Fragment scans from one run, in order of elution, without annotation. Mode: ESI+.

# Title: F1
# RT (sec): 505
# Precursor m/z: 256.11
         m/z (Th) RelativeIntensity
-----------------------------------
         200.0783               100
          95.0860                89
          67.0550                57
         203.1781                52
         138.0262                49
         238.0586                47
          81.0705                43
         182.0674                40
          69.0706                38
         137.0231                37
         199.0731                34
          91.0537                32
         238.7654                31
         251.8926                30
          79.0550                28
          83.1039                27

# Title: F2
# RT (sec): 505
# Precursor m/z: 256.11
         m/z (Th) RelativeIntensity
-----------------------------------
         200.0783               100
         256.1095                72
          81.0704                66
          67.0549                53
          95.0856                48
         228.0731                46
          83.0858                44
         169.2166                39
         189.1712                38
          64.0717                37
         100.9240                36
          69.0704                35
          91.0546                34
          89.0604                33
         143.9015                30

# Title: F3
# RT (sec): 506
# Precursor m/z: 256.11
         m/z (Th) RelativeIntensity
-----------------------------------
         200.0792               100
         228.0731                46
         256.1101                44
         137.0236                40
          83.0858                40
         138.0262                36
          97.1016                35
          98.0604                34
          79.0544                31
          88.9135                30
         149.9122                29
         211.8418                26
          56.9925                26
          73.9403                26

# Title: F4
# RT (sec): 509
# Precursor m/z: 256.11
         m/z (Th) RelativeIntensity
-----------------------------------
         200.0795               100
          69.0707                91
          95.0858                91
          81.0704                89
          67.0549                68
         109.1016                54
          97.1016                47
         228.0730                42
         182.0691                38
          57.0705                37
          55.0550                35
         139.1118                35
         137.0233                31
          93.0701                31
         203.1794                31
         138.0266                31
         159.1353                28

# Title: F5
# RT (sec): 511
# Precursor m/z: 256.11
         m/z (Th) RelativeIntensity
-----------------------------------
         200.0787               100
         256.1091                62
         137.0237                45
         228.0750                36
         105.0339                33
         171.8847                32
          58.0159                29
         238.0589                29
          52.9073                28
          62.9863                27
         116.9053                26

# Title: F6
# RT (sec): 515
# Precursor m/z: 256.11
         m/z (Th) RelativeIntensity
-----------------------------------
         200.0790               100
         256.1093                40
         228.0740                31
         137.0228                26
         138.0271                21
          51.9989                20
          65.0689                20
          91.0259                19
         238.1848                18

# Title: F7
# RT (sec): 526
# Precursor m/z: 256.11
         m/z (Th) RelativeIntensity
-----------------------------------
         200.0786               100
         138.0265                46
         182.0679                38
         256.1092                37
         228.0759                25
         137.0225                23
          63.0520                20

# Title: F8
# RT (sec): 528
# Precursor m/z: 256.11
         m/z (Th) RelativeIntensity
-----------------------------------
         200.0791               100
         228.0733                38
         256.1091                37
         238.0574                36
         137.0235                34
         148.8263                26

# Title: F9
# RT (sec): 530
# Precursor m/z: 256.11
         m/z (Th) RelativeIntensity
-----------------------------------
         200.0785               100
         228.0732                54
         256.1090                37
         137.0230                32
         182.0687                25
         152.1511                20
          66.9590                19
         181.0609                19
          98.0598                17

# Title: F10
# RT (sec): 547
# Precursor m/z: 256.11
         m/z (Th) RelativeIntensity
-----------------------------------
         200.0790               100
         228.0747                37
         182.0672                36
         253.2336                33
          84.9400                29
         104.9809                27

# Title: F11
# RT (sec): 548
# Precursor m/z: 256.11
         m/z (Th) RelativeIntensity
-----------------------------------
         200.0790               100
         137.0237                43
         130.1408                41
          86.0387                40
         138.0266                39
         154.0740                37
         228.0741                37
         182.0683                35
         161.0977                34
         239.0880                29

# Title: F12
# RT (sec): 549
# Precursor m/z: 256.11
         m/z (Th) RelativeIntensity
-----------------------------------
         200.0783               100
         256.1086                55
         137.0238                55
         138.0255                35
         228.0730                33
         105.0345                30
          89.0601                29
          58.8915                28
          57.9247                26

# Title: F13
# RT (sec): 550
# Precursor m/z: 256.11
         m/z (Th) RelativeIntensity
-----------------------------------
         200.0784               100
         256.1080                44
         238.0587                44
         182.0687                32
         166.9255                29
         121.0653                28
         152.0959                26

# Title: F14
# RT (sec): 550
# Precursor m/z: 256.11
         m/z (Th) RelativeIntensity
-----------------------------------
         200.0786               100
         256.1091                61
         138.0269                42
         199.0747                42
         154.0728                31
          57.9673                28
          67.0665                27

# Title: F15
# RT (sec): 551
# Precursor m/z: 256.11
         m/z (Th) RelativeIntensity
-----------------------------------
         200.0793               100
         137.0232                60
         228.0735                53
         256.1096                52
         138.0271                46
         182.0685                30
          95.0858                28

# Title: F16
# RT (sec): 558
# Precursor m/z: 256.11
         m/z (Th) RelativeIntensity
-----------------------------------
         200.0792               100
          91.0546                57
         228.0735                55
         137.0232                36
         238.0581                35

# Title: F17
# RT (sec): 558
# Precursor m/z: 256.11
         m/z (Th) RelativeIntensity
-----------------------------------
         200.0786               100
         138.0270                60
          87.9967                46
         231.1021                46
         256.1125                43
         253.0653                38

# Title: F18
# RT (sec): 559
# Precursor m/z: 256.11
         m/z (Th) RelativeIntensity
-----------------------------------
         200.0792               100
         137.0235                58
         239.1049                37

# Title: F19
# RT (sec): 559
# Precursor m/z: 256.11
         m/z (Th) RelativeIntensity
-----------------------------------
         200.0788               100
         137.0234                58
         238.1432                53
         206.8604                51

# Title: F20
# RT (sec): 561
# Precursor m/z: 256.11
         m/z (Th) RelativeIntensity
-----------------------------------
         200.0782               100
         228.0736                47
         239.1484                37
          85.9370                29

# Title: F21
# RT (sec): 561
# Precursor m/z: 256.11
         m/z (Th) RelativeIntensity
-----------------------------------
         200.0789               100
          73.0600                97

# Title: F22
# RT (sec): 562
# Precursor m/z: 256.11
         m/z (Th) RelativeIntensity
-----------------------------------
         200.0790               100
         101.0186                50

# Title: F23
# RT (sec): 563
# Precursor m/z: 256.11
         m/z (Th) RelativeIntensity
-----------------------------------
         200.0780               100
         228.0734                75
         256.1075                56
          54.9359                54

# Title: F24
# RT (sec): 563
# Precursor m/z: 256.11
         m/z (Th) RelativeIntensity
-----------------------------------
         200.0797               100
         256.1111                77
         228.0736                63
          67.0546                50
         205.8429                48
          54.0302                46
         148.1504                46
         158.9040                44
         131.9682                41

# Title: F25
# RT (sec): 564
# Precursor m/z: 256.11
         m/z (Th) RelativeIntensity
-----------------------------------
         200.0793               100
          91.9247                65
         147.1885                64
          89.0603                63

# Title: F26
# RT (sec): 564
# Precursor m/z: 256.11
         m/z (Th) RelativeIntensity
-----------------------------------
         200.0787               100
         108.0458                64
         256.1121                59
         238.7585                56

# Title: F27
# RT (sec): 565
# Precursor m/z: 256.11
         m/z (Th) RelativeIntensity
-----------------------------------
         200.0787               100
         182.0673                71
         256.1096                70
         210.1645                55

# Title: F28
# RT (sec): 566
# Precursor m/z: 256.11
         m/z (Th) RelativeIntensity
-----------------------------------
         200.0787               100
         256.1079                70
          98.9390                54
          67.0467                51

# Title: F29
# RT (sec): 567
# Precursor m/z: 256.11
         m/z (Th) RelativeIntensity
-----------------------------------
         200.0789               100
         233.2287                69
         112.0528                62
          86.0710                54

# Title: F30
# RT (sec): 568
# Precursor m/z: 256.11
         m/z (Th) RelativeIntensity
-----------------------------------
         200.0786               100
         163.1746                53
         128.8346                47
          85.8806                45

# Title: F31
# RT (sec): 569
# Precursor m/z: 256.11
         m/z (Th) RelativeIntensity
-----------------------------------
         200.0789               100
         208.8181                81
          58.9899                80
         217.1665                78
         128.1345                73
         189.1393                71

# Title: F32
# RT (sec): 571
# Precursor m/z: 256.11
         m/z (Th) RelativeIntensity
-----------------------------------
         107.9612               100
         256.1092                93
          85.9221                70
          66.9110                69
          70.9742                60

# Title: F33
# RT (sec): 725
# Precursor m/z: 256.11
         m/z (Th) RelativeIntensity
-----------------------------------
         110.0717               100
         188.0292                58
          95.0857                43
         200.0787                39
          51.9119                35
         121.9672                35
          90.9921                33
         137.1086                33
         208.9040                33

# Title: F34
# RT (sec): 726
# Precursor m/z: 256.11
         m/z (Th) RelativeIntensity
-----------------------------------
         200.0786               100
         110.0713                71
         182.0697                61
         215.1032                45
         239.1015                41
         104.8822                38
         214.1087                38
         111.0795                37
         216.1127                37
         213.0876                37
         138.0271                35
          91.0539                32

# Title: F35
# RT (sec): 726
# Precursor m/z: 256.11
         m/z (Th) RelativeIntensity
-----------------------------------
         200.0781               100
         182.0680                97
         137.0229                59
         116.9719                52
         138.0268                49
          67.9563                43
         133.0285                40
          62.8856                39
         200.9327                38
         110.9100                37
          57.0520                33

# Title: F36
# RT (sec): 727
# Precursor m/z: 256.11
         m/z (Th) RelativeIntensity
-----------------------------------
         200.0789               100
         139.9881                85
          57.9354                46
         138.0264                40
         116.9722                38
         176.9324                36
          85.9226                34
         228.0740                32
         136.9507                31
         153.0339                28

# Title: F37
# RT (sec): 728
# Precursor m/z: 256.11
         m/z (Th) RelativeIntensity
-----------------------------------
         139.9879               100
         200.0788                91
         176.9328                85
         116.9719                57
         232.9216                41
         137.0235                38
          72.9375                31
          84.0813                30
          91.0547                29
         228.0715                29
          85.9545                27
         199.9494                27
         205.2242                27
         205.0094                27
         233.0275                27

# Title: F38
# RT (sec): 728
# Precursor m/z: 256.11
         m/z (Th) RelativeIntensity
-----------------------------------
         200.0787               100
         139.9881                79
         176.9337                70
          84.9600                58
         116.9721                49
         110.0715                41
         228.0744                39
         232.9241                38
         137.0238                35
          84.0810                30
          92.0576                28
          72.9377                25
         170.0005                22
          57.9354                21
         207.9706                21
         194.9441                21
         116.0848                21
         246.2924                20
         101.0276                19
          55.9349                19

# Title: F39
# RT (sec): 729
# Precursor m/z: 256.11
         m/z (Th) RelativeIntensity
-----------------------------------
          84.9603               100
         200.0794                85
         232.9251                78
         176.9341                72
         139.9875                59
         137.0232                45
         158.9277                45
         256.1076                37
         171.0044                32
         228.0740                31
         110.0715                29
         116.9720                29
         113.9638                28
         114.1058                25
         199.9499                25
         112.0755                24
         214.9168                24
          57.9354                23
          70.8865                21
          65.0788                20
         105.0327                19
         108.1084                18

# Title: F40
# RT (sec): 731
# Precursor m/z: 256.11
         m/z (Th) RelativeIntensity
-----------------------------------
         200.0790               100
         232.9252                74
          84.9602                63
         176.9338                59
         182.0686                43
          72.9374                34
         158.9273                33
         138.0261                32
         113.9643                32
         256.1093                30
         233.0094                26
          67.0124                23

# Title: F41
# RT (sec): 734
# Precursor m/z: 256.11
         m/z (Th) RelativeIntensity
-----------------------------------
         200.0786               100
         137.0233                48
         132.9696                44
         197.8901                39
          72.9377                33
         256.1113                33
         194.9428                32
          84.9601                31
          79.9933                31
         232.9219                27
         187.7744                25
         229.9240                23

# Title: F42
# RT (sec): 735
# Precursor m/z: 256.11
         m/z (Th) RelativeIntensity
-----------------------------------
         200.0788               100
         228.0733                64
         171.0043                49
         184.9646                49
         138.0262                45
         232.9264                43
         239.1499                42
         176.9339                39
          72.9378                36
         233.0091                35
         113.9637                33
          55.9352                32
         137.0239                31
          91.0547                30
          57.9355                28
         197.8913                28
          84.9601                26
         120.0107                26

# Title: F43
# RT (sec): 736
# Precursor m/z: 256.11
         m/z (Th) RelativeIntensity
-----------------------------------
         200.0788               100
         197.8913                50
         228.0723                40
         141.9591                39
          72.9377                37
         232.8999                35
         138.0274                34
         113.9638                32
         192.0017                31
         170.8442                29
         137.0235                29
          89.0600                28
         238.7263                25
          57.9426                25

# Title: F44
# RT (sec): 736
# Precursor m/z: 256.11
         m/z (Th) RelativeIntensity
-----------------------------------
         200.0789               100
         141.9589                61
         228.0736                58
          89.0602                42
         176.9333                42
         239.1474                41
         197.8916                38
          53.9113                31
         182.0687                29
         126.0742                27
          86.0597                26

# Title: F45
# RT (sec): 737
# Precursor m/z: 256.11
         m/z (Th) RelativeIntensity
-----------------------------------
         200.0785               100
         137.0228                64
         239.1480                48
         113.9640                47
         184.9658                45
         141.9588                40
         130.9740                40
          91.0542                40
         132.9698                38
         176.9329                37
          51.9406                35
          79.0552                35
         114.8398                33
         145.8297                32

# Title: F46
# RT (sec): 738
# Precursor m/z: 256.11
         m/z (Th) RelativeIntensity
-----------------------------------
         200.0786               100
         184.9644                70
         197.8906                56
         132.9694                46
          84.9603                45
         155.9745                41
         233.0074                41
         137.9646                40
         232.9242                37
         187.0034                37
         176.9333                36
         233.0326                36
         239.1463                35
          66.9651                34
          70.0476                31

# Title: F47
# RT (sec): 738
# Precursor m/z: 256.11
         m/z (Th) RelativeIntensity
-----------------------------------
         200.0786               100
         137.0233                54
          89.0601                49
         141.9589                45
          84.0454                38
          95.0858                38
         232.9233                38
          95.0611                36
          91.9323                32
         106.0641                32
          84.9602                32
          67.0161                32

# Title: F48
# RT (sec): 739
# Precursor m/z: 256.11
         m/z (Th) RelativeIntensity
-----------------------------------
         200.0787               100
         184.9649                84
          89.0603                81
         141.9590                63
         227.9706                61
         232.9220                60
         233.0111                59
         228.0735                56
         197.8905                51
         102.1168                44

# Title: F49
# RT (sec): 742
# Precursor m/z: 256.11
         m/z (Th) RelativeIntensity
-----------------------------------
         200.0785               100
         141.9592                87
         239.1481                78
         184.9661                72
         197.8907                66
         137.0237                63
          89.0602                58
          84.0816                48
         227.9712                45
          72.9377                41
         129.0879                39
         164.8867                38
         172.0814                36
         155.1785                35

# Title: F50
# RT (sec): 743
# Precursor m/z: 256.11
         m/z (Th) RelativeIntensity
-----------------------------------
         141.9589               100
         184.9658                99
         200.0788                87
         137.0234                58
         227.9702                54
          93.0708                54
         132.9693                53
         182.0680                48
         134.8463                47
          80.9216                46
         197.8909                45
         239.1471                45
         165.9638                45
         165.0962                44
         233.1421                41
          79.0964                40
          82.0755                38
          81.0709                36

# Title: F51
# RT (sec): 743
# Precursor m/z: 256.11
         m/z (Th) RelativeIntensity
-----------------------------------
         141.9590               100
         184.9647                86
         227.9708                67
         200.0795                67
         166.9543                62
         124.9323                54
         197.8907                53
         211.1437                50
          89.0601                38
          91.0546                36
         148.8377                35

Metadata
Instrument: Q Exactive Plus
Method: positive mode, Q Exactive Plus
Run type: pooled QC
Study: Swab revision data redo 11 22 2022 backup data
